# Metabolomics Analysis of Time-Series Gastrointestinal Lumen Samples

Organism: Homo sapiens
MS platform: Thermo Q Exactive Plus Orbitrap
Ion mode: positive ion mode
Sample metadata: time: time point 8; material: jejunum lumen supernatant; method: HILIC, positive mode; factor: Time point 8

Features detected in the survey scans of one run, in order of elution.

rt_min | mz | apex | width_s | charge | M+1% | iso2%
7.17 | 607.3830 | 6.6e5 | 6 | 1 | 34 | -
7.17 | 112.8960 | 4.7e5 | 6 | - | - | -
7.17 | 96.0810 | 3.0e5 | 38 | - | - | -
7.18 | 118.0654 | 2.0e6 | 9 | - | - | -
7.18 | 488.3093 | 2.9e5 | 2 | - | - | -
7.19 | 115.1233 | 1.3e6 | 7 | - | - | -
7.20 | 405.2178 | 5.0e5 | 2 | 1 | 19 | -
7.21 | 228.0873 | 1.1e6 | 3 | - | - | -
7.21 | 88.1123 | 6.8e5 | 33 | - | - | -
7.21 | 258.1095 | 3.9e5 | 3 | - | - | -
7.21 | 74.0941 | 3.0e5 | 5 | - | - | -
7.21 | 184.0975 | 2.6e5 | 3 | - | - | -
7.22 | 96.0446 | 2.8e5 | 3 | - | - | -
7.23 | 295.1663 | 3.4e5 | 3 | - | - | -
7.23 | 88.0759 | 2.3e6 | 3 | - | - | -
7.24 | 115.1233 | 1.4e6 | 3 | - | - | -
7.24 | 326.1487 | 3.0e5 | 2 | - | - | -
7.25 | 288.1926 | 5.0e5 | 3 | - | - | -
7.25 | 74.1081 | 3.1e5 | 9 | - | - | -
7.26 | 75.1000 | 1.8e6 | 5 | - | - | -
7.26 | 144.9826 | 6.1e5 | 44 | - | - | -
7.26 | 214.0299 | 3.9e5 | 5 | - | - | -
7.26 | 146.9807 | 3.0e5 | 34 | - | - | -
7.26 | 164.0711 | 3.7e5 | 3 | - | - | -
7.28 | 130.0866 | 9.2e5 | 3 | - | - | -
7.28 | 206.1361 | 4.2e5 | 3 | - | - | -
7.28 | 85.0286 | 3.5e5 | 3 | - | - | -
7.28 | 113.1076 | 2.6e6 | 20 | - | - | -
7.28 | 152.0711 | 5.2e5 | 4 | - | - | -
7.28 | 379.1982 | 2.9e5 | 3 | - | - | -
7.29 | 176.1398 | 1.0e6 | 4 | - | - | -
7.29 | 185.1964 | 7.9e5 | 3 | - | - | -
7.29 | 156.0425 | 3.2e5 | 3 | - | - | -
7.30 | 126.1369 | 1.3e6 | 3 | - | - | -
7.30 | 128.1404 | 5.6e5 | 3 | - | - | -
7.30 | 140.0685 | 4.3e5 | 3 | - | - | -
7.30 | 302.2083 | 3.2e5 | 5 | - | - | -
7.30 | 196.0238 | 3.2e5 | 2 | - | - | -
7.30 | 165.0991 | 2.9e5 | 2 | - | - | -
7.30 | 244.2224 | 2.6e5 | 2 | - | - | -
7.31 | 236.1500 | 1.1e6 | 3 | 1 | 8 | -
7.31 | 541.2671 | 5.9e5 | 2 | 1 | 37 | -
7.31 | 176.0663 | 3.3e5 | 4 | - | - | -
7.31 | 149.1251 | 3.2e5 | 4 | - | - | -
7.31 | 64.1032 | 2.8e5 | 1 | - | - | -
7.31 | 102.1280 | 1.4e6 | 8 | - | - | -
7.31 | 214.0327 | 5.6e5 | 6 | - | - | -
7.31 | 369.1167 | 3.3e5 | 3 | - | - | -
7.32 | 141.1587 | 1.4e6 | 3 | - | - | -
7.32 | 277.0903 | 9.5e5 | 3 | - | - | -
7.32 | 95.1532 | 5.2e5 | 2 | - | - | -
7.32 | 244.0800 | 3.5e5 | 4 | - | - | -
7.32 | 293.0642 | 3.2e5 | 3 | - | - | -
7.33 | 115.0869 | 9.6e5 | 3 | - | - | -
7.33 | 196.0976 | 3.7e5 | 4 | - | - | -
7.34 | 586.3364 | 5.2e5 | 3 | - | - | -
7.34 | 87.0919 | 2.6e5 | 33 | - | - | -
7.35 | 284.0998 | 5.4e5 | 2 | - | - | -
7.35 | 62.0603 | 4.4e5 | 2 | - | - | -
7.36 | 514.3249 | 3.4e5 | 3 | 1 | 24 | -
7.36 | 228.1236 | 3.1e5 | 6 | - | - | -
7.36 | 560.3096 | 2.9e5 | 4 | 1 | 29 | -
7.38 | 98.0967 | 8.8e5 | 4 | - | - | -
7.39 | 88.0759 | 2.2e6 | 7 | - | - | -
7.39 | 237.1241 | 1.5e6 | 3 | 1 | 11 | -
7.39 | 102.1280 | 1.5e6 | 5 | - | - | -
7.39 | 479.2989 | 7.8e5 | 7 | - | - | -
7.39 | 100.1123 | 6.3e5 | 34 | - | - | -
7.39 | 249.1276 | 3.9e5 | 3 | - | - | -
7.39 | 396.2142 | 3.7e5 | 2 | 1 | 20 | -
7.39 | 330.2032 | 2.8e5 | 10 | - | - | -
7.39 | 127.1432 | 1.9e6 | 2 | - | - | -
7.39 | 281.1504 | 1.7e6 | 3 | 1 | 16 | -
7.39 | 118.0656 | 1.6e6 | 4 | - | - | -
7.39 | 224.1136 | 1.2e6 | 3 | 1 | 11 | -
7.39 | 246.0956 | 1.1e6 | 3 | 1 | 8 | -
7.40 | 129.1217 | 1.6e6 | 1 | 1 | 8 | -
7.40 | 72.0810 | 7.8e5 | 12 | - | - | -
7.41 | 403.2564 | 2.7e5 | 3 | - | - | -
7.42 | 112.0953 | 4.5e5 | 7 | - | - | -
7.42 | 255.1348 | 2.8e5 | 2 | - | - | -
7.43 | 317.0852 | 2.7e5 | 2 | - | - | -
7.45 | 240.1238 | 6.8e5 | 3 | 1 | 15 | -
7.45 | 220.0975 | 6.6e5 | 3 | 1 | 14 | -
7.46 | 102.1280 | 1.5e6 | 5 | - | - | -
7.48 | 118.0654 | 1.7e6 | 10 | - | - | -
7.48 | 212.1290 | 2.9e5 | 6 | - | - | -
7.48 | 72.0810 | 7.8e5 | 2 | - | - | -
7.48 | 352.1876 | 6.3e5 | 3 | 1 | 19 | -
7.50 | 217.1551 | 1.8e6 | 3 | 1 | 9 | -
7.50 | 366.1556 | 4.4e5 | 3 | 1 | 20 | -
7.50 | 214.0354 | 4.1e5 | 5 | - | - | -
7.51 | 116.1073 | 1.1e6 | 37 | - | - | -
7.52 | 282.1205 | 2.2e6 | 3 | 1 | 9 | -
7.52 | 139.0520 | 7.6e5 | 3 | - | - | -
7.52 | 244.1122 | 6.2e5 | 3 | - | - | -
7.52 | 115.1233 | 1.8e6 | 17 | - | - | -
7.52 | 72.0810 | 8.6e5 | 9 | - | - | -
7.53 | 75.1000 | 2.2e6 | 5 | - | - | -
7.53 | 88.1123 | 7.4e5 | 17 | - | - | -
7.53 | 276.1352 | 6.5e5 | 2 | - | - | -
7.53 | 295.1659 | 4.7e5 | 2 | - | - | -
7.53 | 552.2252 | 4.5e5 | 3 | - | - | -
7.53 | 194.0230 | 4.3e5 | 2 | - | - | -
7.53 | 104.0531 | 3.3e5 | 3 | - | - | -
7.54 | 196.1087 | 1.5e6 | 4 | - | - | -
7.54 | 94.0654 | 1.1e6 | 3 | - | - | -
7.54 | 214.0808 | 1.1e6 | 5 | - | - | -
7.54 | 133.0320 | 1.0e6 | 3 | - | - | -
7.54 | 176.0112 | 9.6e5 | 4 | - | - | -
7.54 | 92.0496 | 6.4e5 | 2 | - | - | -
7.54 | 214.1490 | 5.2e5 | 5 | - | - | -
7.54 | 137.0475 | 3.2e5 | 3 | - | - | -
7.55 | 275.1034 | 2.6e6 | 3 | 1 | 16 | -
7.55 | 297.0854 | 2.3e6 | 3 | 1 | 14 | -
7.55 | 93.0575 | 1.2e6 | 3 | - | - | -
7.55 | 137.6088 | 8.9e5 | 3 | - | - | -
7.55 | 138.5037 | 8.3e5 | 3 | - | - | -
7.55 | 141.0825 | 4.8e5 | 2 | - | - | -
7.55 | 116.0473 | 4.0e5 | 4 | - | - | -
7.56 | 214.0332 | 4.8e5 | 15 | - | - | -
7.56 | 169.1704 | 4.3e5 | 59 | - | - | -
7.56 | 157.1027 | 3.2e5 | 2 | - | - | -
7.57 | 113.1076 | 2.5e6 | 9 | - | - | -
7.57 | 138.0834 | 2.4e6 | 3 | - | - | -
7.57 | 102.1280 | 1.5e6 | 8 | - | - | -
7.57 | 77.0388 | 1.3e6 | 6 | - | - | -
7.57 | 298.1156 | 7.8e5 | 4 | - | - | -
7.57 | 623.3774 | 4.1e5 | 3 | - | - | -
7.57 | 214.1452 | 4.1e5 | 5 | - | - | -
7.58 | 237.1241 | 2.4e6 | 2 | 1 | 11 | -
7.58 | 255.0983 | 8.7e5 | 3 | - | - | -
7.58 | 267.1349 | 5.3e5 | 2 | - | - | -
7.58 | 259.1060 | 4.4e5 | 2 | - | - | -
7.58 | 446.2621 | 4.4e5 | 2 | - | - | -
7.58 | 407.1170 | 2.8e5 | 3 | - | - | -
7.58 | 88.0759 | 2.3e6 | 9 | - | - | -
7.58 | 106.0866 | 2.9e5 | 3 | - | - | -
7.60 | 141.0007 | 1.9e6 | 17 | - | - | -
7.61 | 340.1612 | 2.9e5 | 2 | - | - | -
7.61 | 333.0593 | 2.8e5 | 3 | - | - | -
7.62 | 236.1500 | 1.5e6 | 3 | 1 | 11 | -
7.62 | 311.1221 | 4.4e5 | 3 | 1 | 9 | -
7.63 | 70.0653 | 1.1e6 | 8 | - | - | -
7.63 | 244.0801 | 3.1e5 | 12 | - | - | -
7.64 | 187.1082 | 7.7e5 | 3 | 1 | 11 | -
7.64 | 281.1504 | 3.3e5 | 3 | - | - | -
7.64 | 351.0327 | 3.1e5 | 2 | - | - | -
7.65 | 194.1182 | 1.9e6 | 16 | - | - | -
7.65 | 357.1391 | 2.7e5 | 3 | - | - | -
7.65 | 288.1926 | 2.6e5 | 4 | - | - | -
7.66 | 74.0941 | 3.1e5 | 4 | - | - | -
7.66 | 223.1084 | 3.6e5 | 3 | - | - | -
7.67 | 70.0654 | 1.3e6 | 3 | - | - | -
7.67 | 524.2460 | 2.8e5 | 4 | 2 | 44 | -
7.68 | 267.1349 | 2.9e5 | 3 | - | - | -
7.69 | 88.0759 | 2.1e6 | 3 | - | - | -
7.69 | 219.0273 | 3.7e5 | 10 | - | - | -
7.70 | 315.0395 | 5.1e5 | 3 | 1 | 14 | -
7.70 | 180.0872 | 2.6e5 | 10 | - | - | -
7.70 | 72.0810 | 8.2e5 | 6 | - | - | -
7.70 | 207.0594 | 4.3e5 | 3 | - | - | -
7.72 | 246.0956 | 1.8e6 | 3 | 1 | 8 | -
7.72 | 296.1590 | 4.0e5 | 3 | - | - | -
7.72 | 383.1170 | 2.7e5 | 8 | - | - | -
7.72 | 195.1221 | 2.7e5 | 14 | - | - | -
7.73 | 274.1771 | 3.8e5 | 3 | 1 | 10 | -
7.74 | 70.0654 | 2.1e6 | 4 | - | - | -
7.74 | 117.1389 | 7.6e5 | 13 | - | - | -
7.75 | 88.0759 | 2.0e6 | 4 | - | - | -
7.75 | 115.1233 | 1.8e6 | 7 | - | - | -
7.75 | 158.0677 | 4.6e5 | 8 | - | - | -
7.75 | 156.1500 | 4.2e5 | 38 | - | - | -
7.76 | 203.1396 | 1.4e6 | 11 | - | - | -
7.76 | 180.0497 | 1.2e6 | 8 | 1 | 3 | -
7.76 | 190.0979 | 3.1e5 | 4 | - | - | -
7.76 | 225.1218 | 2.6e5 | 2 | - | - | -
7.77 | 160.0973 | 1.3e6 | 3 | 1 | 10 | -
7.78 | 140.0686 | 6.5e5 | 8 | - | - | -
7.78 | 226.0458 | 5.3e5 | 8 | - | - | -
7.78 | 75.1000 | 2.3e6 | 9 | - | - | -
7.78 | 70.0654 | 2.3e6 | 4 | - | - | -
7.78 | 90.9769 | 1.2e6 | 1 | - | - | -
7.78 | 74.0847 | 4.2e5 | 11 | - | - | -
7.79 | 88.0759 | 1.8e6 | 3 | - | - | -
7.79 | 80.1312 | 1.5e6 | 1 | - | - | -
7.79 | 64.0161 | 9.4e5 | 2 | - | - | -
7.80 | 118.0654 | 1.6e6 | 9 | - | - | -
7.80 | 215.1396 | 1.0e6 | 4 | 1 | 12 | -
7.80 | 88.1123 | 7.5e5 | 130 | - | - | -
7.80 | 146.0928 | 4.3e5 | 3 | - | - | -
7.81 | 182.0818 | 2.3e6 | 12 | 1 | 10 | -
7.81 | 158.9645 | 1.5e6 | 2 | - | - | -
7.81 | 72.0810 | 1.4e6 | 3 | - | - | -
7.81 | 74.1079 | 3.3e5 | 2 | - | - | -
7.81 | 122.1086 | 9.2e5 | 2 | - | - | -
7.82 | 214.0858 | 2.0e6 | 3 | - | - | -
7.82 | 64.0161 | 1.6e6 | 2 | - | - | -
7.82 | 233.1504 | 6.2e5 | 12 | - | - | -
7.82 | 124.1183 | 4.7e5 | 9 | - | - | -
7.83 | 70.0654 | 2.0e6 | 5 | - | - | -
7.83 | 74.0944 | 3.8e5 | 6 | - | - | -
7.83 | 74.1083 | 3.2e5 | 6 | - | - | -
7.84 | 72.0810 | 2.1e6 | 1 | - | - | -
7.84 | 260.1614 | 3.2e5 | 8 | - | - | -
7.85 | 189.1239 | 1.2e6 | 10 | 1 | 10 | -
7.85 | 122.1086 | 1.0e6 | 3 | - | - | -
7.85 | 146.1180 | 8.5e5 | 6 | - | - | -
7.85 | 77.1092 | 6.8e5 | 10 | - | - | -
7.85 | 241.1554 | 6.5e5 | 18 | - | - | -
7.85 | 222.1133 | 3.2e5 | 9 | - | - | -
7.85 | 140.0686 | 5.1e5 | 11 | - | - | -
7.85 | 350.0856 | 4.5e5 | 8 | - | - | -
7.86 | 167.0789 | 6.1e5 | 6 | - | - | -
7.86 | 160.0348 | 4.5e5 | 5 | - | - | -
7.86 | 185.1153 | 2.6e5 | 7 | - | - | -
7.86 | 258.1322 | 2.5e5 | 9 | - | - | -
7.87 | 102.1280 | 1.5e6 | 15 | - | - | -
7.87 | 162.0506 | 1.5e6 | 7 | 1 | 3 | -
7.87 | 184.0950 | 5.7e5 | 7 | - | - | -
7.87 | 166.0867 | 3.7e5 | 6 | - | - | -
7.88 | 430.9149 | 2.7e6 | 8 | 1 | 7 | -
7.88 | 170.1008 | 1.7e6 | 8 | 1 | 6 | -
7.88 | 498.9026 | 1.6e6 | 8 | 1 | 9 | -
7.88 | 566.8903 | 1.2e6 | 8 | 1 | 5 | -
7.88 | 266.1607 | 9.8e5 | 7 | - | - | -
7.88 | 634.8780 | 7.9e5 | 9 | 1 | 16 | -
7.88 | 246.1457 | 6.5e5 | 7 | 1 | 9 | -
7.88 | 702.8653 | 6.2e5 | 9 | 1 | 8 | -
7.88 | 770.8530 | 6.0e5 | 9 | - | - | -
7.88 | 306.0760 | 5.4e5 | 10 | - | - | -
7.88 | 218.1521 | 5.1e5 | 8 | 1 | 11 | -
7.88 | 838.8410 | 4.0e5 | 7 | - | - | -
7.88 | 268.1276 | 3.9e5 | 6 | - | - | -
7.88 | 298.0260 | 3.9e5 | 9 | - | - | -
7.88 | 211.1059 | 3.9e5 | 8 | - | - | -
7.88 | 220.1678 | 3.7e5 | 6 | - | - | -
7.88 | 173.0790 | 3.4e5 | 11 | - | - | -
7.88 | 736.8584 | 3.2e5 | 3 | - | - | -
7.88 | 372.0675 | 3.0e5 | 5 | - | - | -
7.88 | 304.0599 | 2.8e5 | 5 | - | - | -
7.88 | 64.0161 | 2.5e6 | 5 | 1 | 2 | -
7.88 | 115.1233 | 1.4e6 | 4 | - | - | -
7.88 | 345.1302 | 7.4e5 | 9 | 1 | 15 | -
7.88 | 225.0353 | 6.7e5 | 7 | - | - | -
7.88 | 347.0958 | 5.7e5 | 9 | - | - | -
7.89 | 271.0409 | 3.3e5 | 6 | - | - | -
7.90 | 307.1660 | 2.7e5 | 4 | - | - | -
7.91 | 219.1345 | 1.0e6 | 8 | 1 | 9 | -
7.91 | 152.0711 | 2.8e5 | 9 | - | - | -
7.91 | 241.1165 | 2.7e5 | 6 | - | - | -
7.91 | 317.0853 | 7.4e5 | 7 | - | - | -
7.91 | 359.2298 | 3.6e5 | 3 | - | - | -
7.91 | 228.1237 | 2.8e5 | 7 | - | - | -
7.92 | 72.0810 | 2.0e6 | 4 | - | - | -
7.92 | 155.0819 | 5.7e5 | 3 | - | - | -
7.92 | 144.1024 | 2.6e5 | 4 | - | - | -
7.93 | 102.1280 | 1.6e6 | 2 | - | - | -
7.93 | 214.1437 | 2.6e5 | 5 | - | - | -
7.95 | 72.0810 | 1.9e6 | 3 | - | - | -
7.95 | 115.1233 | 1.8e6 | 3 | - | - | -
7.95 | 214.0353 | 4.3e5 | 3 | - | - | -
7.95 | 347.1934 | 4.2e5 | 3 | - | - | -
7.96 | 123.1151 | 2.0e6 | 4 | - | - | -
7.96 | 114.0917 | 1.2e6 | 19 | 1 | 9 | -
7.96 | 259.0933 | 4.1e5 | 4 | - | - | -
7.97 | 88.0759 | 2.2e6 | 9 | - | - | -
7.97 | 214.1468 | 6.0e5 | 11 | - | - | -
7.98 | 102.1280 | 1.9e6 | 13 | - | - | -
7.98 | 261.1453 | 1.5e6 | 3 | 1 | 8 | -
7.98 | 425.2519 | 9.6e5 | 6 | 1 | 27 | -
7.98 | 207.0805 | 5.8e5 | 3 | - | - | -
7.98 | 262.0387 | 3.9e5 | 3 | - | - | -
7.98 | 243.1346 | 3.2e5 | 3 | - | - | -
7.98 | 332.1824 | 2.9e5 | 6 | - | - | -
7.99 | 115.1233 | 2.1e6 | 4 | 1 | 8 | -
7.99 | 411.1484 | 1.7e6 | 2 | 1 | 15 | -
7.99 | 334.1983 | 4.4e5 | 3 | - | - | -
7.99 | 437.1642 | 3.6e5 | 3 | - | - | -
7.99 | 397.1329 | 3.0e5 | 3 | - | - | -
7.99 | 70.0654 | 2.6e6 | 4 | - | - | -
7.99 | 118.0656 | 2.1e6 | 3 | 1 | 11 | -
7.99 | 479.1384 | 1.7e6 | 2 | 1 | 20 | -
7.99 | 141.1390 | 1.6e6 | 37 | - | - | -
7.99 | 511.1649 | 5.9e5 | 4 | - | - | -
8.00 | 117.1389 | 8.8e5 | 17 | - | - | -
8.00 | 295.1297 | 5.7e5 | 3 | 1 | 16 | -
8.00 | 253.1191 | 5.0e5 | 3 | - | - | -
8.00 | 223.1084 | 4.6e5 | 2 | - | - | -
8.01 | 88.0759 | 2.3e6 | 2 | - | - | -
8.01 | 145.1703 | 1.3e6 | 34 | - | - | -
8.01 | 96.0810 | 5.1e5 | 55 | - | - | -
8.01 | 114.1110 | 4.4e5 | 26 | - | - | -
8.02 | 349.1115 | 7.3e5 | 3 | - | - | -
8.02 | 233.0639 | 4.1e5 | 8 | - | - | -
8.02 | 305.0853 | 3.5e5 | 4 | - | - | -
8.03 | 115.1233 | 2.0e6 | 9 | - | - | -
8.03 | 167.1547 | 1.0e6 | 80 | - | - | -
8.03 | 320.1826 | 6.1e5 | 3 | - | - | -
8.03 | 290.1720 | 5.6e5 | 3 | - | - | -
8.03 | 140.1267 | 5.0e5 | 16 | - | - | -
8.03 | 312.1539 | 3.6e5 | 2 | - | - | -
8.03 | 241.1164 | 3.0e5 | 2 | - | - | -
8.03 | 122.0815 | 2.8e5 | 3 | - | - | -
8.04 | 261.1454 | 1.5e6 | 3 | 1 | 12 | -
8.04 | 134.1179 | 8.0e5 | 13 | - | - | -
8.04 | 247.1297 | 4.5e5 | 3 | - | - | -
8.04 | 552.2679 | 3.6e5 | 2 | 1 | 34 | -
8.04 | 144.1387 | 3.1e5 | 23 | - | - | -
8.05 | 88.0759 | 2.5e6 | 3 | - | - | -
8.05 | 182.1658 | 1.8e6 | 20 | - | - | -
8.05 | 210.1972 | 1.6e6 | 18 | 1 | 15 | -
8.05 | 114.0917 | 1.4e6 | 4 | - | - | -
8.05 | 197.0903 | 8.1e5 | 2 | - | - | -
8.05 | 214.0321 | 5.9e5 | 12 | - | - | -
8.05 | 318.1670 | 3.7e5 | 3 | - | - | -
8.05 | 209.0903 | 3.4e5 | 2 | - | - | -
8.05 | 283.1274 | 2.8e5 | 2 | - | - | -
8.05 | 451.2177 | 2.8e5 | 3 | - | - | -
8.06 | 118.0865 | 2.1e6 | 17 | - | - | -
8.06 | 117.1389 | 8.4e5 | 5 | - | - | -
8.06 | 373.2821 | 6.3e5 | 3 | 1 | 18 | -
8.06 | 294.1459 | 6.0e5 | 3 | 1 | 15 | -
8.06 | 429.2358 | 5.8e5 | 3 | 1 | 21 | -
8.06 | 214.0746 | 3.6e5 | 34 | - | - | -
8.06 | 316.1275 | 3.3e5 | 3 | - | - | -
8.06 | 157.1340 | 3.0e5 | 25 | - | - | -
8.06 | 116.1073 | 2.6e6 | 20 | - | - | -
8.06 | 118.0654 | 2.4e6 | 11 | - | - | -
8.06 | 72.0810 | 1.9e6 | 11 | 1 | 6 | -
8.06 | 184.1814 | 1.7e6 | 36 | - | - | -
8.06 | 143.1547 | 6.0e5 | 79 | 1 | 9 | -
8.06 | 185.1654 | 3.7e5 | 24 | - | - | -
8.07 | 600.3145 | 1.6e6 | 3 | 1 | 30 | -
8.07 | 214.1450 | 4.5e5 | 5 | - | - | -
8.08 | 88.0759 | 2.6e6 | 3 | 1 | 5 | -
8.08 | 175.1083 | 2.4e6 | 4 | 1 | 8 | -
8.08 | 118.0656 | 1.9e6 | 2 | - | - | -
8.08 | 349.1516 | 4.5e5 | 3 | - | - | -
8.08 | 198.0895 | 3.0e5 | 3 | - | - | -
8.09 | 256.0824 | 1.2e6 | 2 | 1 | 10 | -
8.09 | 226.1195 | 4.3e5 | 3 | - | - | -
8.09 | 124.0397 | 3.3e5 | 3 | - | - | -
8.09 | 339.1649 | 3.0e5 | 5 | - | - | -
8.10 | 100.1123 | 8.9e5 | 18 | - | - | -
8.10 | 112.0953 | 3.6e5 | 32 | - | - | -
8.10 | 277.0859 | 3.5e5 | 3 | - | - | -
8.10 | 245.0752 | 3.3e5 | 3 | - | - | -
8.10 | 344.1826 | 2.8e5 | 4 | - | - | -
8.11 | 327.0921 | 7.3e5 | 3 | 1 | 12 | -
8.11 | 283.1295 | 4.5e5 | 3 | - | - | -
8.11 | 305.1107 | 4.0e5 | 3 | - | - | -
8.11 | 247.1407 | 2.6e5 | 3 | - | - | -
8.11 | 88.0759 | 2.3e6 | 2 | - | - | -
8.11 | 365.1065 | 2.0e6 | 5 | 1 | 13 | -
8.11 | 247.1297 | 4.1e5 | 3 | - | - | -
8.11 | 388.1825 | 2.9e5 | 5 | - | - | -
8.12 | 276.1563 | 1.9e6 | 3 | 1 | 10 | -
8.12 | 260.1614 | 1.4e6 | 2 | 1 | 10 | -
8.12 | 258.1095 | 1.1e6 | 2 | - | - | -
8.12 | 298.1382 | 8.6e5 | 3 | - | - | -
8.12 | 282.1433 | 5.9e5 | 2 | - | - | -
8.12 | 74.1081 | 4.1e5 | 12 | - | - | -
8.12 | 280.0913 | 4.1e5 | 2 | - | - | -
8.13 | 303.1672 | 7.3e5 | 3 | - | - | -
8.13 | 74.0942 | 4.2e5 | 11 | - | - | -
8.13 | 581.2075 | 3.4e5 | 3 | 1 | 29 | -
8.14 | 325.1492 | 3.9e5 | 3 | - | - | -
8.15 | 117.1389 | 7.6e5 | 21 | - | - | -
8.15 | 335.0958 | 7.2e5 | 8 | - | - | -
8.15 | 74.0946 | 4.0e5 | 6 | - | - | -
8.15 | 146.0928 | 3.9e5 | 2 | - | - | -
8.15 | 140.1267 | 3.8e5 | 26 | - | - | -
8.15 | 168.0748 | 3.4e5 | 2 | - | - | -
8.15 | 88.0759 | 2.6e6 | 6 | - | - | -
8.15 | 320.1826 | 1.4e6 | 3 | 1 | 15 | -
8.15 | 312.1539 | 4.6e5 | 2 | - | - | -
8.15 | 287.1044 | 4.4e5 | 4 | 1 | 18 | -
8.15 | 342.1647 | 4.2e5 | 2 | - | - | -
8.15 | 479.1382 | 4.2e5 | 2 | - | - | -
8.16 | 219.1345 | 2.2e6 | 3 | 1 | 9 | -
8.16 | 265.1225 | 1.5e6 | 4 | - | - | -
8.16 | 405.2355 | 9.5e5 | 3 | 1 | 19 | -
8.16 | 290.1719 | 9.4e5 | 3 | 1 | 16 | -
8.16 | 427.2174 | 3.3e5 | 2 | - | - | -
8.16 | 279.1382 | 2.9e5 | 3 | - | - | -
8.17 | 239.1034 | 4.0e5 | 3 | - | - | -
8.18 | 280.1300 | 5.0e5 | 3 | 1 | 9 | -
8.18 | 114.0917 | 1.2e6 | 8 | - | - | -
8.18 | 176.0922 | 9.8e5 | 2 | - | - | -
8.18 | 100.1123 | 7.4e5 | 5 | - | - | -
8.18 | 214.1471 | 5.6e5 | 12 | 1 | 12 | -
8.18 | 93.0742 | 3.9e5 | 2 | - | - | -
8.19 | 154.0591 | 2.2e6 | 4 | - | - | -
8.19 | 115.1233 | 1.6e6 | 7 | - | - | -
8.19 | 136.0486 | 6.8e5 | 4 | - | - | -
8.19 | 157.0780 | 5.5e5 | 4 | - | - | -
8.19 | 285.1289 | 4.1e5 | 2 | - | - | -
8.19 | 270.1818 | 3.7e5 | 4 | - | - | -
8.19 | 176.0412 | 2.7e5 | 2 | - | - | -
